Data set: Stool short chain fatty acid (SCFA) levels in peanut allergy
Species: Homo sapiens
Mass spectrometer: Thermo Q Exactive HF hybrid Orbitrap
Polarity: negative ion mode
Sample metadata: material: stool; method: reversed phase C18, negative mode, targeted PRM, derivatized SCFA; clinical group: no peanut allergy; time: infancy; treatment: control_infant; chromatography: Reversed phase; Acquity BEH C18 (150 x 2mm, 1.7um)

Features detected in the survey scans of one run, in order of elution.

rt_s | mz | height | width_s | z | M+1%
378 | 291.1103 | 7.6e3 | 3 | - | -
378 | 236.7589 | 6.5e3 | 6 | - | -
378 | 377.0033 | 1.4e4 | 3 | - | -
378 | 323.1001 | 1.0e4 | 3 | - | -
378 | 180.9229 | 9.8e3 | 6 | - | -
379 | 341.0045 | 1.4e4 | 2 | - | -
379 | 271.0014 | 1.1e4 | 3 | - | -
379 | 151.0392 | 1.1e4 | 6 | - | -
379 | 323.0138 | 9.5e3 | 2 | - | -
379 | 190.0013 | 5.4e3 | 4 | - | -
379 | 236.8779 | 5.7e3 | 15 | - | -
379 | 372.9032 | 5.9e3 | 32 | - | -
379 | 166.9427 | 5.8e3 | 6 | - | -
379 | 195.9242 | 5.6e3 | 18 | - | -
379 | 369.8616 | 5.4e3 | 3 | - | -
380 | 343.1052 | 1.0e4 | 3 | - | -
380 | 282.0735 | 8.6e3 | 3 | - | -
380 | 240.8708 | 5.2e3 | 11 | - | -
381 | 217.0128 | 6.7e3 | 50 | - | -
381 | 355.8558 | 5.4e3 | 3 | - | -
381 | 247.0036 | 5.4e3 | 5 | - | -
381 | 378.7791 | 5.4e3 | 6 | - | -
381 | 180.8124 | 5.2e3 | 7 | - | -
381 | 174.9140 | 9.3e3 | 21 | - | -
381 | 245.5648 | 6.7e3 | 3 | - | -
381 | 164.0346 | 6.5e3 | 14 | - | -
381 | 231.0286 | 5.6e3 | 22 | - | -
381 | 175.9681 | 5.3e3 | 8 | - | -
381 | 288.6199 | 5.2e3 | 8 | - | -
381 | 321.9429 | 6.2e3 | 22 | - | -
381 | 186.9336 | 5.2e3 | 3 | - | -
382 | 421.0467 | 7.4e3 | 2 | - | -
382 | 264.8596 | 5.4e3 | 17 | - | -
382 | 397.8264 | 5.3e3 | 5 | - | -
382 | 287.0234 | 2.0e4 | 3 | - | -
383 | 296.6173 | 7.5e3 | 7 | - | -
383 | 370.8869 | 5.5e3 | 15 | - | -
384 | 180.9229 | 7.1e3 | 2 | - | -
384 | 216.9370 | 9.2e3 | 45 | - | -
384 | 289.0682 | 5.6e3 | 3 | - | -
384 | 190.0012 | 5.7e3 | 2 | - | -
384 | 235.8609 | 2.5e4 | 24 | - | -
384 | 229.9010 | 6.5e3 | 4 | - | -
384 | 290.9913 | 5.6e3 | 20 | - | -
385 | 174.9981 | 1.2e4 | 8 | - | -
385 | 287.6121 | 7.6e3 | 10 | - | -
385 | 194.8553 | 5.7e3 | 3 | - | -
385 | 180.9230 | 9.0e3 | 19 | - | -
386 | 182.8962 | 5.6e3 | 3 | - | -
386 | 362.1477 | 1.3e4 | 2 | - | -
386 | 155.0318 | 6.0e3 | 3 | - | -
386 | 218.9822 | 5.9e3 | 11 | - | -
386 | 359.8717 | 6.2e3 | 20 | - | -
386 | 165.0186 | 1.5e4 | 28 | - | -
386 | 319.8879 | 5.9e3 | 18 | - | -
386 | 246.9365 | 5.6e3 | 9 | - | -
386 | 319.0026 | 5.5e3 | 8 | - | -
387 | 332.9326 | 6.3e3 | 19 | - | -
387 | 183.0066 | 5.5e3 | 8 | - | -
388 | 227.9667 | 6.8e3 | 65 | - | -
388 | 197.9398 | 5.6e3 | 9 | - | -
388 | 254.8924 | 5.3e3 | 7 | - | -
388 | 195.0027 | 6.4e3 | 16 | - | -
388 | 166.9261 | 8.4e3 | 17 | - | -
389 | 235.8634 | 1.6e4 | 6 | - | -
389 | 194.9055 | 8.0e3 | 56 | - | -
389 | 168.9804 | 6.7e3 | 64 | - | -
390 | 279.0101 | 5.4e3 | 8 | - | -
390 | 185.0062 | 7.0e3 | 34 | - | -
390 | 229.9372 | 6.6e3 | 51 | - | -
390 | 154.9918 | 5.5e3 | 5 | - | -
390 | 242.0800 | 5.5e3 | 29 | - | -
391 | 152.9776 | 5.5e3 | 32 | - | -
391 | 269.8454 | 5.2e3 | 10 | - | -
391 | 207.9843 | 9.5e3 | 56 | - | -
391 | 202.9287 | 5.8e3 | 21 | - | -
391 | 252.0991 | 7.8e3 | 3 | - | -
391 | 163.0393 | 5.2e3 | 2 | - | -
392 | 233.0244 | 5.5e3 | 4 | - | -
392 | 206.0569 | 9.3e3 | 3 | - | -
392 | 369.9062 | 6.0e3 | 8 | - | -
392 | 353.8572 | 5.7e3 | 10 | - | -
393 | 191.0193 | 7.2e3 | 19 | - | -
393 | 174.8283 | 5.6e3 | 4 | - | -
393 | 296.6173 | 6.5e3 | 6 | - | -
393 | 353.8572 | 6.0e3 | 8 | - | -
393 | 155.0318 | 5.6e3 | 4 | - | -
393 | 318.8753 | 7.2e3 | 4 | - | -
394 | 179.0344 | 6.7e3 | 9 | - | -
394 | 250.0836 | 6.0e3 | 2 | - | -
394 | 321.9430 | 5.9e3 | 1 | - | -
394 | 287.0889 | 5.6e3 | 11 | - | -
394 | 313.0321 | 7.3e3 | 61 | - | -
395 | 161.0024 | 5.9e3 | 16 | - | -
395 | 424.1866 | 5.3e3 | 3 | - | -
395 | 241.0719 | 9.2e3 | 3 | - | -
395 | 242.8747 | 5.7e3 | 17 | - | -
395 | 287.0163 | 5.3e3 | 8 | - | -
395 | 207.8769 | 9.1e3 | 7 | - | -
396 | 238.0832 | 2.3e4 | 3 | - | -
